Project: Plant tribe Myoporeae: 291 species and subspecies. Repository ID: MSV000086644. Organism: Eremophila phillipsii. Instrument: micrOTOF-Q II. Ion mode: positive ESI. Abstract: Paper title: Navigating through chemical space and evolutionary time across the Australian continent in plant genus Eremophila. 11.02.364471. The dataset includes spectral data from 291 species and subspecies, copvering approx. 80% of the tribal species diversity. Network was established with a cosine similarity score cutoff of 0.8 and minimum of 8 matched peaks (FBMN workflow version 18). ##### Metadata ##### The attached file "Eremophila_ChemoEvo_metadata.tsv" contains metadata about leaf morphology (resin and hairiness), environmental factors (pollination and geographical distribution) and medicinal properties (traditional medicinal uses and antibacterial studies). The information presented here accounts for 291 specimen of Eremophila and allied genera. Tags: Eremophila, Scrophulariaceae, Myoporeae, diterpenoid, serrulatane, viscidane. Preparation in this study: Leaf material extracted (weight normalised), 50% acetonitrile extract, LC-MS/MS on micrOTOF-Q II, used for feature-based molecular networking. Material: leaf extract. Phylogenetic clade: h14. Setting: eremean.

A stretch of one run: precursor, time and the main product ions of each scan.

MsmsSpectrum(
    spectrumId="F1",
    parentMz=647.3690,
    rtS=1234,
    msms={75.920: 6, 191.070: 26, 192.080: 6, 205.086: 44, 206.084: 5, 215.144: 14, 219.103: 9, 231.102: 8, 241.206: 5, 245.115: 9, 259.134: 62, 260.133: 9, 297.185: 21, 298.188: 9, 299.200: 31, 315.195: 100, 316.196: 23, 317.214: 8, 333.205: 7, 555.297: 6, 593.359: 10, 593.430: 7, 594.361: 11, 611.358: 13, 612.316: 5, 612.384: 6, 629.383: 8, 630.387: 6}
)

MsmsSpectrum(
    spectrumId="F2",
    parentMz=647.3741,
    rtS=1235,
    msms={187.091: 8, 189.092: 6, 191.072: 26, 203.069: 12, 205.088: 35, 215.144: 6, 219.099: 12, 220.133: 6, 231.103: 9, 245.119: 8, 259.132: 56, 260.142: 13, 271.203: 5, 282.255: 6, 297.183: 15, 299.212: 15, 300.205: 6, 313.173: 6, 315.196: 100, 316.202: 18, 317.211: 16, 331.197: 6, 593.367: 13, 594.370: 7, 611.367: 11, 611.419: 12, 612.388: 11, 629.365: 9}
)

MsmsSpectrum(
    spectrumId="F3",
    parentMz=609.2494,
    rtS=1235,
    msms={171.110: 47, 405.313: 44, 591.265: 100, 592.262: 49}
)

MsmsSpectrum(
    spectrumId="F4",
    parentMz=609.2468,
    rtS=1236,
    msms={219.201: 20, 229.149: 29, 591.260: 100, 592.254: 47}
)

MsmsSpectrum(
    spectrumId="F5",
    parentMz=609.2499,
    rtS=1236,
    msms={315.185: 10, 531.225: 23, 531.316: 18, 537.222: 10, 552.293: 13, 559.232: 10, 560.239: 10, 577.245: 11, 578.298: 10, 591.260: 100, 592.259: 50, 592.392: 15, 593.299: 19}
)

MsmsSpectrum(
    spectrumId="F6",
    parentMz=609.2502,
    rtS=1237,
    msms={225.193: 4, 531.236: 11, 532.240: 7, 549.230: 6, 559.226: 10, 560.242: 5, 578.264: 6, 591.267: 100, 591.488: 6, 592.265: 31, 593.272: 5, 593.375: 5}
)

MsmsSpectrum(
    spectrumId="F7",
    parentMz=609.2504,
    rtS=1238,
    msms={531.246: 11, 532.242: 4, 550.251: 6, 559.231: 5, 560.240: 4, 577.227: 5, 591.259: 100, 592.262: 23, 593.265: 7}
)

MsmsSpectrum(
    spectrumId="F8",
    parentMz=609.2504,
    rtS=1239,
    msms={531.239: 15, 532.234: 7, 550.278: 5, 559.233: 11, 591.259: 100, 592.266: 34, 593.275: 6}
)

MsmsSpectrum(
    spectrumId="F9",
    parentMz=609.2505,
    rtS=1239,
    msms={531.234: 11, 559.233: 11, 577.238: 4, 591.260: 100, 592.264: 34, 593.266: 7}
)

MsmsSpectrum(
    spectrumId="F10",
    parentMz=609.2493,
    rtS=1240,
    msms={531.237: 14, 559.233: 9, 591.263: 100, 592.264: 30, 593.271: 7}
)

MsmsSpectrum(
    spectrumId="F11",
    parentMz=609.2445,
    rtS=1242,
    msms={531.242: 12, 549.246: 5, 559.220: 10, 591.260: 100, 592.269: 32, 593.268: 7}
)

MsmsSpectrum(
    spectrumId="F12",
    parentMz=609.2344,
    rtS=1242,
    msms={531.232: 13, 550.265: 5, 559.235: 13, 591.261: 100, 592.265: 31, 593.278: 6}
)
